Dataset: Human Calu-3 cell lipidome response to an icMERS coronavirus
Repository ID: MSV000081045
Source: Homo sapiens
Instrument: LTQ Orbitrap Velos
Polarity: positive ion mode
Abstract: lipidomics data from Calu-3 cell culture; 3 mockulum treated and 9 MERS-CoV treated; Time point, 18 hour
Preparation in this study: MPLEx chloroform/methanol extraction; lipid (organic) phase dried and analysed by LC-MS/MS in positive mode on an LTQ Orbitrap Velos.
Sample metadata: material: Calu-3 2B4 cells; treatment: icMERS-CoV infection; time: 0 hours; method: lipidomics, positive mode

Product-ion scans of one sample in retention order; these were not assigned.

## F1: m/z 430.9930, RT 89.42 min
311.3296 | 100
320.9323 | 58
413.4009 | 46
349.0583 | 35
318.9915 | 34
343.1381 | 26
312.2783 | 24
371.1767 | 23
373.1210 | 15
414.3117 | 15
346.0571 | 14
412.4319 | 12
342.1075 | 12
395.3731 | 12
237.1024 | 12
209.0645 | 11
372.2195 | 11
422.2798 | 9
211.0218 | 8
356.3037 | 7
104.9771 | 7
259.1434 | 6
296.3101 | 6
315.1641 | 6
370.2737 | 5
403.4362 | 5
341.2374 | 5
347.1989 | 5

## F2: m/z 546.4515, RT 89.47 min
529.4249 | 100
528.5350 | 44
486.3568 | 19
488.4470 | 19
447.1914 | 16
487.5277 | 13
461.8573 | 8
489.4184 | 8
502.5735 | 8
465.2467 | 8
461.0559 | 6
510.5946 | 6
518.5274 | 6
383.2917 | 5
504.5431 | 5
501.4885 | 4
490.4507 | 4
423.3694 | 4
473.4706 | 4
464.0493 | 4
527.6165 | 4
511.5428 | 4
447.8806 | 3
474.7114 | 3
415.3629 | 3
269.2820 | 3
357.1689 | 3

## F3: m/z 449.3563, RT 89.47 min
449.3586 | 100
150.0266 | 12
149.0229 | 10
95.0849 | 9
109.1011 | 8
389.2339 | 7
431.3115 | 6
123.1164 | 6
154.2001 | 6
161.0181 | 6
238.8748 | 5
380.4025 | 5
97.1014 | 5
228.2330 | 5
244.1777 | 5

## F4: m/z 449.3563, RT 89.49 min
431.3930 | 100
389.3472 | 35
291.1430 | 27
141.1305 | 24
290.1502 | 23
142.0639 | 22
432.3979 | 21
391.2180 | 20
367.1409 | 20
309.2621 | 15
85.0257 | 13
440.2751 | 11
413.4816 | 11
99.1182 | 10
388.6964 | 9
390.2360 | 9
288.9461 | 8
364.1449 | 8
143.1598 | 8
405.2919 | 7
308.2563 | 7
403.2531 | 7
392.3207 | 6
150.1023 | 6
407.1750 | 6
148.9990 | 6
365.2370 | 5
100.1241 | 5

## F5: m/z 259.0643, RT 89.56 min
216.9985 | 100
156.9772 | 50
241.1668 | 43
199.1164 | 11
240.2870 | 11
177.0499 | 10
215.1663 | 8
201.1270 | 8
213.0338 | 8
89.9405 | 7
163.1382 | 6
137.0471 | 6
200.1193 | 6
161.1665 | 4
173.9665 | 4
231.1590 | 4
198.2000 | 4
99.9739 | 4
123.0426 | 3
175.0151 | 3

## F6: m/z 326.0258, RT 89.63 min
266.9896 | 100
266.0061 | 41
224.9790 | 32
223.9783 | 7
265.0054 | 3

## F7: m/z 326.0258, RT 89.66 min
266.0753 | 100
308.3238 | 68
307.2909 | 44
267.1058 | 30
309.3630 | 21
268.2769 | 12
265.1122 | 12
289.3286 | 10
284.1868 | 10
181.0224 | 8
237.2397 | 8
193.0331 | 7
263.2669 | 6
283.2232 | 6
244.0397 | 6
298.1573 | 6
151.0723 | 5
279.2070 | 5
233.1226 | 4
281.1870 | 4
282.2729 | 4
208.1260 | 4
290.2730 | 4
194.1393 | 4
123.0945 | 4
297.2276 | 4
212.1420 | 3
187.0794 | 3

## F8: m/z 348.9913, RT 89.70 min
331.2546 | 100
289.1210 | 23
267.0192 | 22
290.9243 | 18
307.1339 | 18
340.1202 | 13
332.2909 | 11
288.3153 | 10
303.3132 | 10
305.2756 | 9
187.0219 | 8
247.1274 | 8
246.1707 | 8
261.1858 | 7
137.0386 | 7
313.3167 | 7
273.2233 | 6
235.1874 | 6
179.0077 | 6
195.1764 | 5
177.1309 | 5
221.1421 | 5
204.9928 | 5
243.0257 | 5
306.2293 | 5
213.2463 | 5
340.7336 | 4
191.1334 | 4

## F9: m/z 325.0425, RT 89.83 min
307.2225 | 100
265.0058 | 99
306.2055 | 39
267.0655 | 28
266.0337 | 18
289.2668 | 12
243.0143 | 11
279.2367 | 11
263.2184 | 11
264.2096 | 10
283.2846 | 9
251.0976 | 9
193.1440 | 8
237.1396 | 8
308.2854 | 7
180.9745 | 7
268.1588 | 7
282.2684 | 7
179.1346 | 6
261.2802 | 6
211.1409 | 5
123.1146 | 5
137.1257 | 5
210.2647 | 5
184.9756 | 5
219.1722 | 5
177.0656 | 5
233.2729 | 4

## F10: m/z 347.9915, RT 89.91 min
330.2507 | 100
329.3674 | 44
288.2221 | 35
320.3206 | 22
290.1697 | 21
331.2106 | 19
263.1962 | 16
287.2250 | 16
289.2946 | 15
307.0137 | 15
122.9996 | 14
209.0851 | 12
306.2537 | 12
137.9840 | 12
303.3171 | 11
249.1253 | 11
274.1163 | 10
236.1818 | 10
313.2432 | 10
292.1564 | 8
266.2597 | 8
291.1778 | 8
260.2510 | 7
304.2596 | 7
275.2825 | 6
286.1060 | 6
150.9631 | 6
94.9384 | 6

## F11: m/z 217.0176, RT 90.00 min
157.0106 | 100
172.9647 | 57
155.0207 | 55
199.1520 | 49
175.0154 | 18
198.1322 | 12
175.9503 | 11
135.0467 | 10
156.0534 | 8
180.8243 | 8
59.0520 | 7
147.0491 | 7
129.0319 | 6
114.1222 | 6
174.0919 | 6
111.0754 | 5
115.0090 | 5
121.0386 | 4
194.0592 | 4
159.1064 | 4
161.0042 | 4

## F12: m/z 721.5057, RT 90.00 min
184.0733 | 100
185.0767 | 11
400.9954 | 8
569.8398 | 5
686.2906 | 4
288.2905 | 4
204.1533 | 3
112.8970 | 3
296.2650 | 3
157.8211 | 3
626.6296 | 3

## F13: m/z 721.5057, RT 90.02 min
703.5891 | 100
661.4991 | 57
702.7109 | 42
704.5758 | 40
184.0893 | 37
636.2854 | 32
663.3248 | 30
639.2109 | 20
637.2258 | 19
678.7485 | 18
485.3962 | 16
685.8257 | 16
647.6381 | 16
574.5313 | 15
690.7122 | 14
469.4301 | 13
660.8029 | 13
712.9612 | 12
397.3979 | 12
533.4958 | 12
597.4722 | 12
539.2369 | 11
491.3962 | 11
537.4794 | 11
665.2455 | 11
593.4451 | 10
581.5832 | 10
677.5842 | 10

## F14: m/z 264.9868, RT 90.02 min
222.9769 | 100
264.9871 | 45
223.9783 | 36
221.9928 | 6
224.9790 | 6

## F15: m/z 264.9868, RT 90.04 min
247.1802 | 100
246.2148 | 17
205.0486 | 17
229.2013 | 11
219.1614 | 10
223.1231 | 10
237.1770 | 9
221.1405 | 9
137.1403 | 9
123.0427 | 9
177.0705 | 8
207.1029 | 7
165.0142 | 6
149.0795 | 5
167.1225 | 5
104.9619 | 5
220.1903 | 5
209.2205 | 5
206.0239 | 4
191.1160 | 4
151.0105 | 4
121.1193 | 4
193.1076 | 4
95.0588 | 4
153.0908 | 3
135.0766 | 3
187.1033 | 3
109.0393 | 3

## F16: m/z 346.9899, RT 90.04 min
104.9921 | 100
286.9798 | 27
184.9863 | 24
329.2522 | 16
285.1790 | 15
203.1048 | 14
108.0139 | 13
207.9598 | 12
274.7579 | 12
143.0707 | 12

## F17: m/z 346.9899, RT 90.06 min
329.3951 | 100
289.1587 | 35
287.2660 | 30
187.0692 | 21
265.0440 | 20
161.0708 | 16
311.3628 | 15
319.2555 | 11
275.3095 | 10
304.2879 | 10
273.0290 | 10
305.1190 | 9
80.9899 | 9
262.2664 | 8
285.2849 | 8
312.1391 | 8
279.1145 | 7
137.1158 | 7
301.0061 | 6
259.2599 | 6
151.1548 | 6
205.2616 | 5
140.1150 | 5
330.3364 | 5
303.2281 | 5
302.2596 | 5
290.2446 | 4
162.1200 | 4
